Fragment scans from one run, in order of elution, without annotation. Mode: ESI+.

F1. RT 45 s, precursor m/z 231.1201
-----
67.0604	500
68.9971	500
69.0707	500
72.0820	1000
83.0515	1000
97.0256	1000
111.0394	500
125.0252	1000
125.0347	500
141.0561	500
149.0726	1000
-----

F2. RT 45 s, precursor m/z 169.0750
-----
70.0646	57
71.0502	57
79.0515	57
81.0442	114
91.0536	57
105.0671	57
113.0205	57
115.0523	114
142.0559	57
169.0778	1000
-----

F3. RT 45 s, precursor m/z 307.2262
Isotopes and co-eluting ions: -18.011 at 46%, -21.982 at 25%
-----
72.0438	500
81.0670	500
107.0861	500
109.0655	1000
109.0714	500
121.0275	500
121.1063	1000
132.0973	500
147.1146	500
165.1251	500
165.1359	500
213.0500	500
244.2284	500
261.2263	1000
289.2321	1000
-----

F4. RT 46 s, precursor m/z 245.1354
-----
41.0380	333
55.0558	667
56.0582	333
67.0512	667
69.0683	333
70.0645	333
72.0784	333
81.0657	333
87.0399	333
93.0638	333
95.0906	667
105.0671	333
110.0966	333
121.1031	333
122.0964	333
130.0572	333
131.0672	333
132.0455	667
245.1339	1000
-----

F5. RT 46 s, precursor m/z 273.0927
-----
195.0861	250
255.0671	250
255.2511	500
256.2737	250
273.0909	1000
-----

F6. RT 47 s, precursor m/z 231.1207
-----
43.0516	500
55.0579	500
57.0653	500
67.0500	500
68.9959	500
83.0463	500
87.0426	500
91.0563	1000
93.0666	500
97.0131	500
107.0540	500
125.0173	1000
125.0283	1000
131.0816	500
149.0640	500
231.1228	500
-----

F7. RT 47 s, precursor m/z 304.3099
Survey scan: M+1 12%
-----
57.0685	667
69.0344	333
69.0695	333
70.0633	1000
70.0692	333
88.0708	333
88.0827	667
89.0733	333
91.0482	333
102.0938	667
107.0846	667
111.1119	667
122.0731	333
181.1007	333
212.2303	667
242.2558	333
256.2556	333
286.2975	1000
-----

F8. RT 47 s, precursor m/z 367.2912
-----
70.0622	110
81.0720	73
87.0229	73
90.0520	403
90.0627	110
91.0549	146
93.0760	73
98.0539	73
114.0401	214
116.0704	73
160.0383	1000
172.0323	73
172.0452	73
176.0569	110
185.0746	73
200.0336	146
202.0260	110
203.0700	73
203.0920	73
217.0704	483
220.0348	146
234.0545	110
234.0717	73
271.0882	73
287.2280	73
300.0594	73
317.0876	73
335.1001	73
-----

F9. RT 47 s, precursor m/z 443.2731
-----
97.0962	500
107.0875	500
114.0642	500
402.0608	1000
415.2124	500
-----

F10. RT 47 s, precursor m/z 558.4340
-----
89.0614	89
147.0975	89
256.2625	357
274.2486	89
399.0234	89
417.2996	89
541.3938	89
558.4265	1000
-----

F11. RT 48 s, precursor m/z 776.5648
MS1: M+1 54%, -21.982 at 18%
-----
89.0600	187
133.0924	187
175.0962	93
177.1101	187
184.0647	93
385.2772	280
392.2621	93
392.2788	93
392.2983	93
413.3047	93
591.3546	373
591.3682	187
663.4056	93
663.4527	187
758.6043	93
759.4948	93
759.5529	280
759.5761	373
776.5673	1000
-----

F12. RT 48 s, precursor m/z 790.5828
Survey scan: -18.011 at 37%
-----
89.0534	127
133.0729	127
133.0843	379
175.0962	127
177.1120	253
184.0685	632
184.0914	253
503.3037	127
573.3552	127
591.3409	632
591.3614	1000
649.5298	976
649.5513	253
731.4951	127
773.5628	379
773.5823	253
-----

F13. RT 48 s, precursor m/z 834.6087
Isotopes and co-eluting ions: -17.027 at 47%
-----
177.1139	250
184.0743	750
591.3614	250
635.3721	750
635.4004	1000
817.5538	250
817.6060	250
-----

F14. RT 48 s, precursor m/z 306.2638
-----
70.0610	170
70.0692	170
132.1005	340
146.1141	170
200.1947	340
200.2126	170
244.2218	1000
-----

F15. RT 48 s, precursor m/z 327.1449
-----
45.0332	1000
57.0675	118
67.0478	118
89.0614	744
98.9815	472
133.0810	236
152.0607	354
153.0588	118
153.0709	118
171.0752	118
215.0153	118
233.0367	118
233.0496	118
238.1224	118
267.0866	236
275.1989	118
280.0855	118
294.1062	236
294.1255	236
309.1088	118
309.1310	354
309.1458	118
310.2958	118
-----

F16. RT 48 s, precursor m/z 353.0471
-----
93.0707	48
95.0851	48
105.0671	48
109.1007	96
121.0986	48
135.1118	48
147.1146	48
182.1594	48
248.0733	48
271.0790	144
273.0770	48
301.2095	48
353.0423	1000
-----

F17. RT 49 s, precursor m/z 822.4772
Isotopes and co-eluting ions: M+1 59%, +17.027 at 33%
-----
133.0793	500
177.1044	500
184.0665	1000
819.9055	500
-----

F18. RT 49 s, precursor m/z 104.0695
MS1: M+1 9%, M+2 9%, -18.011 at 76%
-----
44.0484	1000
-----

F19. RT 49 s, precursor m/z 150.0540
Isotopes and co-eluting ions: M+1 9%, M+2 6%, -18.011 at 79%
-----
53.0383	333
56.0445	333
65.0334	333
65.0402	667
67.0523	333
77.0404	1000
80.0441	333
88.0299	333
94.0629	1000
104.0469	667
105.0310	333
106.0618	667
106.0748	333
121.0877	333
123.0392	333
150.0521	667
-----

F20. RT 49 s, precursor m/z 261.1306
-----
141.0676	1000
151.0538	500
197.0596	500
-----

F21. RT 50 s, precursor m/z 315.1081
-----
57.0675	106
59.0514	106
71.0809	106
74.0615	106
85.1001	106
89.0547	106
126.0596	106
159.0922	424
184.0837	1000
201.0864	106
212.0706	106
212.0951	106
216.1170	318
240.0735	803
272.1001	106
283.0753	318
283.0895	424
-----

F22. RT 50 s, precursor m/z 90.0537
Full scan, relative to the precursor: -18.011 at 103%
-----
42.0360	667
44.0494	1000
44.9766	333
45.0294	333
46.9948	667
63.9984	667
73.0372	333
-----

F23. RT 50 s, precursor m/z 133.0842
-----
43.0193	1000
56.0582	1000
73.0468	1000
77.0392	1000
78.0415	1000
-----

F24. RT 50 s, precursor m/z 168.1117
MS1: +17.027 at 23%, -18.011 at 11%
-----
45.0303	1000
45.0341	1000
54.0315	333
71.0620	667
79.0502	333
81.0454	333
84.0495	333
106.0691	667
108.0508	333
110.0391	667
110.0716	333
121.0722	333
123.0828	333
135.0759	333
-----

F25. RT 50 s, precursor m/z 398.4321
-----
88.0734	43
198.0571	43
256.2602	43
286.1596	43
336.3128	85
398.4312	1000
-----

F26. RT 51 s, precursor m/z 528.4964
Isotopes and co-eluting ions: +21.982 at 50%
-----
133.0826	333
134.0880	333
177.1120	333
200.2026	333
283.2574	1000
-----

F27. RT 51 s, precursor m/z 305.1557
-----
89.0733	103
116.0735	103
257.0820	103
257.2645	103
287.2805	103
287.3019	103
305.1537	1000
-----

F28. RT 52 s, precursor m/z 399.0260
-----
57.0675	333
71.0833	333
85.1040	333
89.0627	333
95.0796	333
103.0731	333
105.0657	333
107.0861	667
111.0468	667
111.0764	333
156.0934	333
213.0479	333
238.2569	333
240.0606	333
243.0790	333
243.1118	333
296.2936	1000
296.3105	333
381.3156	333
-----

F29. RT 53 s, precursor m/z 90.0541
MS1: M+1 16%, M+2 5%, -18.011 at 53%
-----
42.0060	333
42.0333	333
43.0212	667
44.0485	1000
45.0322	667
54.0119	333
57.0133	333
61.0276	333
72.0474	333
73.0456	667
-----

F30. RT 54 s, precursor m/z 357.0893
-----
109.0316	43
115.0371	43
115.0537	43
141.0626	43
153.0030	64
154.9927	107
155.0119	43
168.0558	43
169.0647	43
181.0552	43
181.0684	43
182.0284	107
197.0615	43
198.0549	107
198.0688	43
239.0794	43
257.0862	43
257.1065	43
258.1011	43
261.0102	107
262.0237	115
263.0142	1000
273.0674	43
273.0814	86
273.0907	64
274.0878	64
275.0984	43
276.0898	43
276.1085	43
321.0357	43
339.3448	43
-----

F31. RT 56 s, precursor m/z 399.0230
-----
57.0675	250
71.0845	250
85.0989	250
95.0824	500
101.0516	500
107.0832	250
109.1037	500
111.0409	250
198.0572	250
213.0419	250
256.2626	250
261.0129	250
296.2308	250
296.2744	500
296.3034	250
353.3409	250
399.0264	1000
-----

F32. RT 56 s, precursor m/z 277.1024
-----
70.0622	1000
71.0845	1000
81.0670	1000
91.0470	1000
104.0928	1000
259.2745	1000
-----

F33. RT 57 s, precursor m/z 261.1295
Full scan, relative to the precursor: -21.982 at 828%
-----
43.0543	109
70.0645	327
126.0312	109
141.0610	109
153.0014	109
173.0826	109
199.0551	109
201.0566	109
258.2707	109
261.1308	1000
-----

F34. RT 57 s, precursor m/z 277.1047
-----
57.0696	333
58.0729	333
69.0706	333
70.0610	333
71.0655	333
71.0869	666
88.0748	666
89.0720	333
89.0852	333
90.0761	333
93.0734	333
102.0896	333
103.0888	333
106.0836	333
107.0846	333
108.0903	1000
114.0356	333
121.0243	333
123.0455	333
125.0645	666
149.0245	333
159.0710	333
168.1034	333
174.0471	333
235.1544	333
235.1674	333
257.2735	333
259.2698	333
-----

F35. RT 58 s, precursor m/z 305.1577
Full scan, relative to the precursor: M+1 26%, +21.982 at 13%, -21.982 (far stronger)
-----
41.0362	1000
58.0643	1000
91.0509	1000
157.0605	1000
213.2387	1000
257.2577	1000
-----

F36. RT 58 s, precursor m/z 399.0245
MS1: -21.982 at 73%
-----
71.0857	500
85.0975	500
95.0810	500
107.0817	500
296.2791	500
296.2960	1000
296.3129	500
309.1162	500
-----

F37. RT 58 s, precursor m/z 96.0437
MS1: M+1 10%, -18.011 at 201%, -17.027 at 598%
-----
51.0253	500
63.9972	1000
78.0401	1000
79.0227	1000
96.0397	500
-----

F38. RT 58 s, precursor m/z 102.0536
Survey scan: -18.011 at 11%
-----
41.0362	333
43.0156	1000
44.0176	333
46.0268	667
56.0487	667
60.0403	333
74.0167	333
-----

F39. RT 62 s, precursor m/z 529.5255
-----
133.0825	250
256.2487	250
256.2802	500
262.0373	250
284.2940	250
356.3420	1000
356.3738	500
455.0970	250
529.5181	1000
-----

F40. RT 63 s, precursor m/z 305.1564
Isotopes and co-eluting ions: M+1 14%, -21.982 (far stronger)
-----
45.0340	29
56.0518	15
57.0695	15
58.0632	15
70.0656	29
74.0578	15
88.0747	15
91.0548	29
92.0552	29
93.0637	15
112.0321	15
112.1198	29
120.0645	15
122.0730	15
123.0547	29
145.0999	15
157.0726	15
212.2403	15
257.2619	15
288.2240	15
305.1558	1000
-----

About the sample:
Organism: Homo sapiens
Acquired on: ABI Sciex 6600 TripleTOF
Study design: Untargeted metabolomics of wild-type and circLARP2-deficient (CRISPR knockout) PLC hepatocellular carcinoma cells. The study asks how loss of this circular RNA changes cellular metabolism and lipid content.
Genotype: circLARP2 knockout
Material: Cultured cells
Strain: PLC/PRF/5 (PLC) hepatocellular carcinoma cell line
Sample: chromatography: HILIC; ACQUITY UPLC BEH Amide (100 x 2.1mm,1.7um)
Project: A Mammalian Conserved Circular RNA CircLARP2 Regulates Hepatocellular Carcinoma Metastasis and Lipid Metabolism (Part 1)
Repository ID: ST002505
